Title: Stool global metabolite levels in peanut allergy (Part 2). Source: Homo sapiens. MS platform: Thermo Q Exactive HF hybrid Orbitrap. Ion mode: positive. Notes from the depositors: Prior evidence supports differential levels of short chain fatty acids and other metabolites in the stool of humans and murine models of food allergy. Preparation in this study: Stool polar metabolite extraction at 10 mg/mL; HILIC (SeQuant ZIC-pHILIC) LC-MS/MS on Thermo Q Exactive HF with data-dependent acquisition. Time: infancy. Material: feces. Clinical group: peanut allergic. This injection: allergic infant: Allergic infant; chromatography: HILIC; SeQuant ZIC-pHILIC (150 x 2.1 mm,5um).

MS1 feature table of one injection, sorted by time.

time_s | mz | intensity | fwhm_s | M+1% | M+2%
584 | 228.3333 | 2.9e5 | 12 | - | -
584 | 247.1663 | 2.9e5 | 17 | - | -
584 | 219.1339 | 2.9e5 | 20 | - | -
584 | 243.1459 | 2.9e5 | 19 | - | -
584 | 229.9813 | 2.8e5 | 10 | - | -
584 | 409.1791 | 2.4e5 | 13 | - | -
584 | 266.0761 | 2.4e5 | 12 | - | -
584 | 258.1435 | 2.1e5 | 15 | - | -
584 | 334.1599 | 2.1e5 | 20 | - | -
584 | 273.1204 | 2.0e5 | 8 | - | -
584 | 226.0834 | 1.9e5 | 12 | - | -
584 | 241.1187 | 1.9e5 | 14 | - | -
584 | 225.1170 | 1.8e5 | 14 | - | -
584 | 264.1438 | 1.7e5 | 37 | - | -
584 | 440.2120 | 1.7e5 | 13 | - | -
584 | 115.0394 | 1.6e5 | 12 | - | -
584 | 74.0608 | 1.5e5 | 33 | - | -
584 | 241.1172 | 1.4e5 | 13 | - | -
586 | 288.1204 | 6.3e5 | 17 | - | -
586 | 260.1957 | 5.7e5 | 17 | - | -
586 | 414.2375 | 5.0e5 | 15 | - | -
586 | 325.0507 | 4.6e5 | 15 | - | -
586 | 260.1979 | 4.4e5 | 20 | - | -
586 | 217.0832 | 3.6e5 | 15 | - | -
586 | 278.1546 | 3.0e5 | 15 | - | -
586 | 229.1908 | 2.9e5 | 9 | - | -
586 | 238.0924 | 2.8e5 | 15 | - | -
586 | 273.1179 | 2.7e5 | 10 | - | -
586 | 312.1275 | 2.6e5 | 20 | - | -
586 | 234.1326 | 2.4e5 | 22 | - | -
586 | 203.0921 | 2.4e5 | 22 | - | -
586 | 242.1149 | 2.3e5 | 13 | - | -
586 | 317.0826 | 2.1e5 | 8 | - | -
586 | 312.1658 | 2.0e5 | 14 | - | -
586 | 243.1441 | 2.0e5 | 12 | - | -
586 | 214.0903 | 1.9e5 | 15 | - | -
586 | 579.2493 | 1.9e5 | 13 | - | -
586 | 324.1281 | 1.5e5 | 8 | - | -
588 | 317.2196 | 8.3e5 | 27 | 17 | -
588 | 308.1354 | 8.0e5 | 17 | 18 | -
588 | 288.1176 | 6.6e5 | 22 | - | -
588 | 240.0868 | 5.1e5 | 10 | - | -
588 | 414.2328 | 4.9e5 | 17 | - | -
588 | 246.1156 | 4.1e5 | 17 | - | -
588 | 389.2376 | 3.6e5 | 20 | - | -
588 | 199.6239 | 3.1e5 | 10 | - | -
588 | 143.0343 | 2.8e5 | 9 | - | -
588 | 278.1519 | 2.8e5 | 14 | - | -
588 | 316.0988 | 2.6e5 | 14 | - | -
588 | 248.1133 | 2.6e5 | 12 | - | -
588 | 143.0709 | 2.6e5 | 8 | - | -
588 | 234.1345 | 2.5e5 | 15 | - | -
588 | 241.0809 | 2.3e5 | 7 | - | -
588 | 371.1449 | 2.2e5 | 19 | - | -
588 | 503.2117 | 2.2e5 | 11 | - | -
588 | 312.1303 | 2.2e5 | 22 | - | -
588 | 161.0447 | 2.0e5 | 10 | - | -
588 | 88.0763 | 2.0e5 | 11 | - | -
588 | 423.1959 | 1.9e5 | 10 | - | -
590 | 317.2169 | 9.1e5 | 27 | 16 | -
590 | 229.0945 | 5.6e5 | 7 | - | -
590 | 87.0445 | 3.9e5 | 7 | - | -
590 | 220.1188 | 3.5e5 | 19 | - | -
590 | 340.1265 | 2.9e5 | 14 | - | -
590 | 258.1082 | 2.2e5 | 14 | - | -
590 | 98.0607 | 2.2e5 | 17 | - | -
590 | 342.1383 | 2.1e5 | 15 | - | -
590 | 119.0902 | 2.0e5 | 10 | - | -
590 | 384.1881 | 1.7e5 | 14 | - | -
590 | 171.1495 | 1.7e5 | 18 | - | -
591 | 308.1325 | 8.6e5 | 17 | - | -
591 | 159.1132 | 5.6e5 | 20 | - | -
591 | 374.2379 | 5.6e5 | 33 | - | -
591 | 156.5873 | 2.8e5 | 12 | - | -
591 | 290.1360 | 2.6e5 | 14 | - | -
591 | 162.1495 | 2.1e5 | 10 | - | -
591 | 334.1390 | 2.1e5 | 7 | - | -
591 | 163.1330 | 2.0e5 | 11 | - | -
591 | 172.0718 | 1.8e5 | 5 | - | -
591 | 383.1556 | 1.7e5 | 12 | - | -
593 | 375.2220 | 5.1e5 | 18 | - | -
593 | 307.1513 | 4.7e5 | 12 | - | -
593 | 139.0181 | 4.7e5 | 33 | - | -
593 | 217.1192 | 4.1e5 | 10 | - | -
593 | 203.1024 | 4.0e5 | 25 | - | -
593 | 86.0970 | 3.8e5 | 43 | - | -
593 | 389.2415 | 3.2e5 | 22 | - | -
593 | 145.7321 | 3.2e5 | 10 | 35 | -
593 | 171.1132 | 3.1e5 | 41 | - | -
593 | 333.1924 | 3.0e5 | 10 | - | -
593 | 442.1911 | 2.9e5 | 11 | - | -
593 | 152.1283 | 2.7e5 | 5 | - | -
593 | 201.0871 | 2.4e5 | 9 | - | -
593 | 161.0924 | 2.2e5 | 31 | - | -
593 | 336.1471 | 2.1e5 | 18 | - | -
593 | 375.1853 | 1.8e5 | 21 | - | -
593 | 291.1177 | 1.7e5 | 46 | - | -
593 | 344.1536 | 1.6e5 | 38 | - | -
595 | 230.0782 | 7.6e5 | 18 | - | -
595 | 167.0566 | 7.2e5 | 7 | - | -
595 | 230.0761 | 5.0e5 | 15 | - | -
595 | 307.1485 | 4.8e5 | 20 | - | -
595 | 247.0579 | 3.9e5 | 10 | - | -
595 | 160.0604 | 3.8e5 | 17 | - | -
595 | 135.1019 | 3.7e5 | 18 | - | -
595 | 166.0863 | 3.7e5 | 8 | - | -
595 | 422.2494 | 3.3e5 | 14 | - | -
595 | 423.1498 | 3.1e5 | 30 | - | -
595 | 386.1648 | 3.0e5 | 13 | - | -
595 | 160.1127 | 3.0e5 | 13 | - | -
595 | 217.1552 | 2.7e5 | 16 | - | -
595 | 107.8745 | 2.6e5 | 8 | - | -
595 | 205.1185 | 2.4e5 | 9 | - | -
595 | 77.9381 | 2.4e5 | 11 | - | -
595 | 96.2214 | 2.1e5 | 16 | - | -
597 | 146.5369 | 5.1e5 | 16 | - | -
597 | 374.2417 | 3.7e5 | 33 | - | -
597 | 263.0701 | 3.6e5 | 15 | - | -
597 | 146.5049 | 3.5e5 | 18 | - | -
597 | 180.0866 | 3.3e5 | 26 | - | -
597 | 250.1291 | 2.8e5 | 10 | - | -
597 | 77.9391 | 2.5e5 | 9 | - | -
598 | 146.5383 | 8.4e5 | 20 | - | -
598 | 161.1305 | 7.8e5 | 19 | - | -
598 | 279.0995 | 7.2e5 | 15 | - | -
598 | 347.2307 | 4.6e5 | 18 | - | -
598 | 203.0529 | 3.9e5 | 8 | - | -
598 | 365.1536 | 3.5e5 | 10 | - | -
598 | 143.0704 | 3.3e5 | 17 | - | -
598 | 259.0915 | 3.1e5 | 8 | - | -
598 | 160.6153 | 3.1e5 | 15 | - | -
598 | 107.8719 | 2.4e5 | 18 | - | -
598 | 145.5850 | 2.3e5 | 13 | - | -
598 | 96.2189 | 2.0e5 | 10 | - | -
600 | 146.0538 | 6.9e5 | 13 | - | -
600 | 176.1282 | 6.5e5 | 19 | - | -
600 | 190.1442 | 6.0e5 | 5 | - | -
600 | 279.1022 | 5.2e5 | 15 | - | -
600 | 146.1392 | 4.6e5 | 9 | - | -
600 | 145.7008 | 4.3e5 | 15 | - | -
600 | 159.6531 | 3.9e5 | 11 | - | -
600 | 146.0964 | 3.0e5 | 16 | - | -
600 | 386.1677 | 2.7e5 | 12 | - | -
600 | 175.0799 | 2.6e5 | 13 | - | -
600 | 146.0913 | 2.6e5 | 16 | - | -
600 | 146.0722 | 2.6e5 | 6 | - | -
600 | 503.2165 | 2.5e5 | 23 | - | -
600 | 300.3371 | 2.5e5 | 16 | - | -
600 | 146.2268 | 2.1e5 | 11 | - | -
601 | 347.2268 | 6.7e5 | 13 | - | -
601 | 149.0270 | 5.8e5 | 12 | - | -
601 | 132.0658 | 5.5e5 | 13 | - | -
601 | 188.0357 | 3.7e5 | 11 | - | -
601 | 190.1185 | 3.6e5 | 13 | - | -
601 | 355.2078 | 2.9e5 | 9 | - | -
601 | 236.1827 | 2.9e5 | 9 | - | -
601 | 149.1254 | 2.9e5 | 9 | - | -
601 | 128.0711 | 2.7e5 | 8 | - | -
601 | 289.1378 | 2.1e5 | 13 | - | -
603 | 282.1171 | 1.0e6 | 26 | - | -
603 | 176.1288 | 7.7e5 | 13 | - | -
603 | 172.0673 | 7.4e5 | 13 | - | -
603 | 231.1460 | 5.3e5 | 16 | - | -
603 | 274.1886 | 5.0e5 | 16 | - | -
603 | 231.1440 | 3.9e5 | 16 | - | -
603 | 135.0851 | 3.8e5 | 11 | - | -
603 | 206.1023 | 3.7e5 | 8 | - | -
603 | 169.0973 | 3.0e5 | 11 | - | -
603 | 230.1129 | 2.6e5 | 12 | - | -
603 | 101.0603 | 2.5e5 | 11 | - | -
604 | 146.1355 | 9.3e5 | 16 | - | -
604 | 146.0999 | 7.3e5 | 24 | - | -
604 | 410.1756 | 7.3e5 | 18 | - | -
604 | 274.1858 | 6.2e5 | 14 | - | -
604 | 275.1225 | 5.8e5 | 14 | - | -
604 | 146.1821 | 5.4e5 | 12 | - | -
604 | 275.1248 | 5.0e5 | 14 | - | -
604 | 150.0588 | 3.9e5 | 19 | - | -
604 | 203.0533 | 3.2e5 | 6 | - | -
604 | 260.1242 | 2.8e5 | 9 | - | -
604 | 260.0871 | 2.6e5 | 13 | - | -
604 | 290.1332 | 2.6e5 | 15 | - | -
604 | 236.1140 | 2.6e5 | 17 | - | -
604 | 214.0818 | 2.5e5 | 12 | - | -
604 | 235.0742 | 2.1e5 | 12 | - | -
604 | 219.0978 | 2.1e5 | 8 | - | -
604 | 167.0526 | 1.9e5 | 14 | - | -
604 | 244.0799 | 1.8e5 | 6 | - | -
604 | 315.6876 | 1.6e5 | 11 | - | -
604 | 288.1206 | 1.6e5 | 11 | - | -
606 | 282.1195 | 9.0e5 | 30 | - | -
606 | 204.0976 | 5.9e5 | 24 | - | -
606 | 247.1643 | 2.2e5 | 11 | - | -
606 | 272.1336 | 2.1e5 | 17 | - | -
606 | 214.0833 | 2.1e5 | 10 | - | -
606 | 241.0818 | 1.8e5 | 6 | - | -
606 | 270.1187 | 1.8e5 | 26 | - | -
606 | 319.0990 | 1.7e5 | 11 | - | -
606 | 280.1026 | 1.6e5 | 23 | - | -
606 | 77.9414 | 1.6e5 | 26 | - | -
